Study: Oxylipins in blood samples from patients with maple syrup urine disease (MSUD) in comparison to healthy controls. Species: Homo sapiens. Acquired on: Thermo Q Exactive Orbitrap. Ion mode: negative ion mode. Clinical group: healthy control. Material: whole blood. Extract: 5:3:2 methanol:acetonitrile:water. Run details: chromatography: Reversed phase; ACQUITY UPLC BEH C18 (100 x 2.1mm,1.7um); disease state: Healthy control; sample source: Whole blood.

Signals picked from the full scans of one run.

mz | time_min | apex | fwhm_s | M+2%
721.306 | 2.15 | 7.2e4 | 7 | -
671.325 | 2.15 | 5.8e4 | 8 | -
251.090 | 2.15 | 5.5e4 | 2 | -
224.062 | 2.16 | 2.8e5 | 26 | -
245.049 | 2.16 | 1.6e5 | 5 | -
150.055 | 2.16 | 1.2e5 | 54 | -
361.971 | 2.16 | 6.1e4 | 3 | -
241.144 | 2.16 | 5.9e4 | 5 | -
223.007 | 2.16 | 5.8e4 | 3 | -
481.182 | 2.16 | 5.3e4 | 5 | -
211.046 | 2.17 | 3.9e5 | 3 | -
194.045 | 2.17 | 2.5e5 | 8 | -
165.040 | 2.17 | 2.3e5 | 4 | -
222.077 | 2.17 | 9.5e4 | 3 | -
116.931 | 2.17 | 5.8e4 | 5 | -
116.924 | 2.17 | 5.7e4 | 6 | -
608.249 | 2.17 | 4.4e5 | 14 | -
173.117 | 2.17 | 2.0e5 | 4 | -
446.197 | 2.17 | 1.3e5 | 5 | -
417.131 | 2.17 | 1.0e5 | 5 | -
165.091 | 2.17 | 8.7e4 | 4 | -
227.092 | 2.17 | 7.2e4 | 16 | -
541.266 | 2.18 | 3.2e5 | 4 | -
500.208 | 2.18 | 2.5e5 | 7 | -
546.213 | 2.18 | 2.4e5 | 7 | -
560.228 | 2.18 | 2.3e5 | 6 | -
588.259 | 2.18 | 1.9e5 | 18 | -
720.303 | 2.18 | 1.8e5 | 9 | -
453.213 | 2.18 | 1.7e5 | 32 | -
670.322 | 2.18 | 1.6e5 | 15 | -
238.077 | 2.18 | 1.6e5 | 5 | -
581.257 | 2.18 | 1.4e5 | 12 | -
627.263 | 2.18 | 1.0e5 | 20 | -
403.234 | 2.18 | 8.8e4 | 28 | -
670.265 | 2.18 | 8.2e4 | 23 | -
441.214 | 2.18 | 7.3e4 | 23 | -
586.244 | 2.18 | 7.1e4 | 27 | -
793.773 | 2.18 | 7.0e4 | 2 | -
609.288 | 2.18 | 6.4e4 | 29 | -
285.135 | 2.18 | 5.8e4 | 12 | -
381.107 | 2.18 | 2.3e5 | 3 | -
331.130 | 2.20 | 5.1e5 | 4 | -
383.154 | 2.20 | 3.0e5 | 4 | -
329.115 | 2.20 | 2.2e5 | 4 | -
426.163 | 2.20 | 1.8e5 | 4 | -
288.128 | 2.20 | 1.7e5 | 3 | -
472.176 | 2.20 | 8.9e4 | 5 | -
135.044 | 2.20 | 7.8e4 | 86 | -
182.988 | 2.20 | 6.9e4 | 6 | -
624.281 | 2.20 | 5.8e4 | 15 | -
626.259 | 2.20 | 3.0e5 | 14 | -
377.136 | 2.20 | 1.7e5 | 4 | -
448.659 | 2.20 | 1.1e5 | 6 | -
399.118 | 2.20 | 8.1e4 | 4 | -
602.193 | 2.20 | 7.9e4 | 3 | -
589.263 | 2.20 | 6.9e4 | 15 | -
486.192 | 2.20 | 6.0e4 | 1 | -
155.070 | 2.21 | 9.0e4 | 34 | -
610.692 | 2.21 | 5.9e4 | 6 | -
630.271 | 2.21 | 2.0e5 | 4 | -
496.173 | 2.21 | 1.2e5 | 12 | -
591.278 | 2.21 | 9.7e4 | 20 | -
427.171 | 2.21 | 9.6e4 | 6 | -
387.185 | 2.21 | 9.1e4 | 3 | -
502.224 | 2.21 | 8.0e4 | 10 | -
491.227 | 2.21 | 7.8e4 | 5 | -
536.210 | 2.21 | 7.5e4 | 9 | -
271.119 | 2.21 | 6.5e4 | 12 | -
561.232 | 2.21 | 5.8e4 | 5 | -
379.177 | 2.21 | 5.5e4 | 4 | -
448.157 | 2.22 | 2.5e5 | 5 | -
138.018 | 2.22 | 1.1e5 | 23 | -
411.118 | 2.22 | 8.7e4 | 2 | -
150.946 | 2.22 | 6.6e4 | 106 | -
139.112 | 2.22 | 5.6e4 | 5 | -
502.187 | 2.23 | 2.1e5 | 4 | -
363.182 | 2.23 | 6.2e4 | 8 | -
672.282 | 2.23 | 3.8e5 | 14 | -
214.145 | 2.23 | 1.7e5 | 4 | -
160.975 | 2.23 | 1.6e5 | 76 | -
359.990 | 2.23 | 1.2e5 | 74 | -
606.234 | 2.23 | 9.5e4 | 20 | -
479.250 | 2.23 | 8.8e4 | 9 | -
299.104 | 2.23 | 8.7e4 | 6 | -
127.039 | 2.23 | 8.4e4 | 10 | -
149.060 | 2.23 | 6.6e4 | 3 | -
275.150 | 2.23 | 5.3e4 | 8 | -
580.254 | 2.24 | 5.1e5 | 14 | -
462.178 | 2.24 | 4.6e5 | 3 | -
590.274 | 2.24 | 3.1e5 | 21 | -
490.224 | 2.24 | 2.6e5 | 6 | -
221.085 | 2.24 | 2.3e5 | 4 | -
704.308 | 2.24 | 2.2e5 | 16 | -
624.243 | 2.24 | 1.8e5 | 15 | -
401.219 | 2.24 | 1.8e5 | 25 | -
634.264 | 2.24 | 1.6e5 | 17 | -
434.197 | 2.24 | 1.5e5 | 4 | -
606.269 | 2.24 | 1.4e5 | 27 | -
578.238 | 2.24 | 1.4e5 | 23 | -
572.229 | 2.24 | 1.4e5 | 11 | -
